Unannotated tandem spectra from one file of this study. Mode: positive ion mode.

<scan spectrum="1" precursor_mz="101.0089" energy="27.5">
<mass_to_charge>70.0462 82.9985 83.0152 101.0089</mass_to_charge>
<ab>42 105 333 999</ab>
</scan>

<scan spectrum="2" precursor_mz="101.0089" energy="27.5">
<mass_to_charge>59.0611 59.9993 83.0152 101.0088</mass_to_charge>
<ab>62 62 286 999</ab>
</scan>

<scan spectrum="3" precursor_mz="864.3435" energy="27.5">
<mass_to_charge>177.0700 205.0650 222.0677 233.0598 235.0755 237.0911 250.0628 263.0705 264.0782 265.0860 280.0733 295.0966 296.1001 312.1230</mass_to_charge>
<ab>27 143 54 142 42 224 29 22 37 523 24 999 24 279</ab>
</scan>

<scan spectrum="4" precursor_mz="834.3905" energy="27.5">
<mass_to_charge>177.0701 205.0650 222.0677 233.0599 235.0754 237.0912 250.0630 263.0704 264.0787 265.0861 280.0730 295.0966 296.1000 312.1232</mass_to_charge>
<ab>32 126 44 133 47 218 24 24 35 543 24 999 30 321</ab>
</scan>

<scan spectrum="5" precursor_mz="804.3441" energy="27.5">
<mass_to_charge>177.0699 205.0650 222.0676 233.0598 235.0754 237.0912 250.0629 263.0706 264.0785 265.0861 280.0738 295.0966 296.0999 312.1232</mass_to_charge>
<ab>24 121 42 126 37 212 24 23 34 548 21 999 28 358</ab>
</scan>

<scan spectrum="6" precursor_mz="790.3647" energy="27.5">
<mass_to_charge>177.0702 205.0651 222.0676 233.0598 235.0754 237.0912 250.0620 263.0694 264.0782 265.0861 280.0739 295.0967 296.0997 312.1232</mass_to_charge>
<ab>24 127 47 127 41 217 26 25 36 536 21 999 32 351</ab>
</scan>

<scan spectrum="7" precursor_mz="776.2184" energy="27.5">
<mass_to_charge>177.0700 194.0727 205.0649 222.0675 233.0598 235.0753 237.0911 250.0628 263.0706 264.0778 265.0860 280.0720 295.0965 296.0999 303.0498 312.1230</mass_to_charge>
<ab>30 20 136 55 135 42 211 28 30 32 514 22 999 29 108 263</ab>
</scan>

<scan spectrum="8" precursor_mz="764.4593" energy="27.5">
<mass_to_charge>55.0552 82.0658 83.0863 100.0763 100.1127 110.0605 111.0445 128.0709 139.0869 182.1542 205.0651 209.1651 210.1492 226.1916 233.0599 237.0913 265.0861 295.0967 312.1233 326.2804 336.2279 435.3335 453.3439 454.3466</mass_to_charge>
<ab>83 24 75 24 514 20 46 32 33 158 39 197 189 61 40 66 121 160 33 36 36 117 999 43</ab>
</scan>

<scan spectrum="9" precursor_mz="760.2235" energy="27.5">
<mass_to_charge>177.0701 194.0732 205.0650 222.0676 233.0600 235.0756 237.0911 250.0631 263.0701 264.0783 265.0861 280.0737 287.0552 295.0967 296.1000 312.1231</mass_to_charge>
<ab>29 27 152 62 145 56 216 22 27 37 505 26 147 999 36 267</ab>
</scan>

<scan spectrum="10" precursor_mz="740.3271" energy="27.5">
<mass_to_charge>177.0703 205.0650 222.0678 233.0599 235.0755 237.0911 250.0622 263.0709 264.0787 265.0861 280.0734 295.0967 296.0996 312.1230</mass_to_charge>
<ab>28 133 55 132 37 230 25 24 39 522 26 999 31 334</ab>
</scan>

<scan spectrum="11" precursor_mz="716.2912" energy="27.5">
<mass_to_charge>139.0389 177.0699 191.0853 194.0724 205.0652 219.0806 221.0612 222.0678 223.0753 233.0601 237.0912 239.0712 249.0551 250.0630 251.0704 253.0859 254.0943 265.0862 266.0932 267.0658 281.0815 282.0889 296.0681 297.1124 298.1154 311.0917 314.1388 315.1418 328.1190 578.1625</mass_to_charge>
<ab>32 85 21 49 263 30 29 134 22 100 545 36 24 29 73 20 34 999 93 71 28 146 42 906 30 136 698 20 84 20</ab>
</scan>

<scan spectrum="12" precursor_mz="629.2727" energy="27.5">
<mass_to_charge>89.0604 115.9567 133.0861 177.1121 247.8518 629.2737</mass_to_charge>
<ab>19 8 16 8 9 999</ab>
</scan>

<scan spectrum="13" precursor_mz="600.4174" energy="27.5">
<mass_to_charge>79.0550 81.0706 91.0549 93.0705 95.0862 105.0704 107.0860 119.0859 121.1016 123.0810 129.0700 131.0858 133.1014 135.0807 142.0780 143.0858 145.1014 147.0805 157.1013 159.1169 165.0910 169.1015 171.1171 183.1169 185.1322 195.1176 207.1382 221.1534 237.1463 303.1956 325.2162 352.2394 365.2486 507.3473 520.3544 600.4167</mass_to_charge>
<ab>419 420 606 765 361 905 580 999 566 363 336 505 450 295 393 659 732 425 890 426 599 310 389 320 288 284 321 988 389 467 460 726 596 390 354 369</ab>
</scan>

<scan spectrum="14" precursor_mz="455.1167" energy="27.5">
<mass_to_charge>77.9818 112.8961 321.6936 455.1167</mass_to_charge>
<ab>7 52 9 999</ab>
</scan>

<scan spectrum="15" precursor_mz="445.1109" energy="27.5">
<mass_to_charge>69.9278 311.7208 445.1115</mass_to_charge>
<ab>220 37 999</ab>
</scan>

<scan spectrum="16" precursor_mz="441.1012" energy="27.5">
<mass_to_charge>69.7008 190.1727 304.0462 441.1007</mass_to_charge>
<ab>41 7 8 999</ab>
</scan>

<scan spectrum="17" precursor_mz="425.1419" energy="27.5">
<mass_to_charge>91.0546 103.0396 123.0443 127.0393 139.0388 147.0445 163.0602 203.0330 245.0443 281.1042 293.0996 299.0553 321.8508 353.8523 407.0791 425.1420</mass_to_charge>
<ab>15 8 17 6 7 9 6 6 7 7 10 10 6 6 9 999</ab>
</scan>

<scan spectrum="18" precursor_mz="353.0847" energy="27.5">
<mass_to_charge>58.0969 66.2653 70.9682 71.6159 81.7075 85.8578 102.9071 159.5311 353.0847</mass_to_charge>
<ab>22 24 45 23 23 24 23 29 999</ab>
</scan>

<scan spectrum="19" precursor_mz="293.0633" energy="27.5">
<mass_to_charge>71.5541 72.4303 86.3800 93.2195 109.3415 143.0192 161.0294 196.5712 271.6954 293.0629</mass_to_charge>
<ab>43 29 33 34 33 42 63 39 29 999</ab>
</scan>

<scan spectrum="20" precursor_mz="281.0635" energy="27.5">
<mass_to_charge>70.2329 70.2368 77.5036 80.5538 82.9156 108.5006 124.3565 279.5041 281.0641</mass_to_charge>
<ab>141 93 40 40 40 53 51 51 999</ab>
</scan>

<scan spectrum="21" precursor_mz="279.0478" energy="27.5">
<mass_to_charge>153.1567 207.0383 279.0477</mass_to_charge>
<ab>54 55 999</ab>
</scan>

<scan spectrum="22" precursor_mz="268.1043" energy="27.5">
<mass_to_charge>136.0620 268.1041</mass_to_charge>
<ab>999 61</ab>
</scan>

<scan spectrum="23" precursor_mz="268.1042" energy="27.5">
<mass_to_charge>136.0620 268.1041</mass_to_charge>
<ab>999 51</ab>
</scan>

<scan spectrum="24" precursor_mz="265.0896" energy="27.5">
<mass_to_charge>60.0816 85.0291 102.0921 103.0950 104.1072 119.0190 163.0269 265.0897</mass_to_charge>
<ab>5 6 8 5 14 7 5 999</ab>
</scan>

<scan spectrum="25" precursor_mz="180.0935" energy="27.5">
<mass_to_charge>165.0701 166.0737 178.0781 180.0934</mass_to_charge>
<ab>999 21 22 586</ab>
</scan>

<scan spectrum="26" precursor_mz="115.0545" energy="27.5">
<mass_to_charge>59.0499 65.0393 70.0660 89.0392 115.0546</mass_to_charge>
<ab>12 9 78 54 999</ab>
</scan>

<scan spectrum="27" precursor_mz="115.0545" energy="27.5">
<mass_to_charge>59.0499 65.0393 70.0660 89.0392 115.0546</mass_to_charge>
<ab>12 9 78 54 999</ab>
</scan>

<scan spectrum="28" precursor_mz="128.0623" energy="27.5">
<mass_to_charge>78.0472 82.0658 100.0764 102.0470 128.0623</mass_to_charge>
<ab>8 14 8 24 999</ab>
</scan>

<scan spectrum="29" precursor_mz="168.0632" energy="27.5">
<mass_to_charge>51.5946 63.9623 65.3390 70.1486 70.1520 75.5322 76.4048 85.1002 92.4773 121.2026 168.0633</mass_to_charge>
<ab>38 35 36 158 37 33 32 40 32 34 999</ab>
</scan>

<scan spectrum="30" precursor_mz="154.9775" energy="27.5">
<mass_to_charge>54.9384 69.9618 70.9587 71.9410 72.9379 80.0119 89.0175 100.0249 101.0236 113.0085 113.9512 113.9639 114.0402 117.9859 119.0193 119.9900 126.9908 128.9954 129.9944 131.0192 131.9615 131.9961 132.0197 132.0507 132.9582 133.0344 138.0006 138.9993 140.0029 141.0015 149.0083 149.9721 150.0067 150.0612 150.9688 154.9777</mass_to_charge>
<ab>33 321 37 135 96 23 146 40 27 28 32 35 29 23 62 41 60 216 22 118 707 27 41 276 48 25 534 79 30 174 40 999 285 153 79 32</ab>
</scan>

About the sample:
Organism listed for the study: Laurus nobilis
Mass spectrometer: Q Exactive
Dataset: Reference metabolome of Laurus nobilis, several tissues, redundant spectra removed
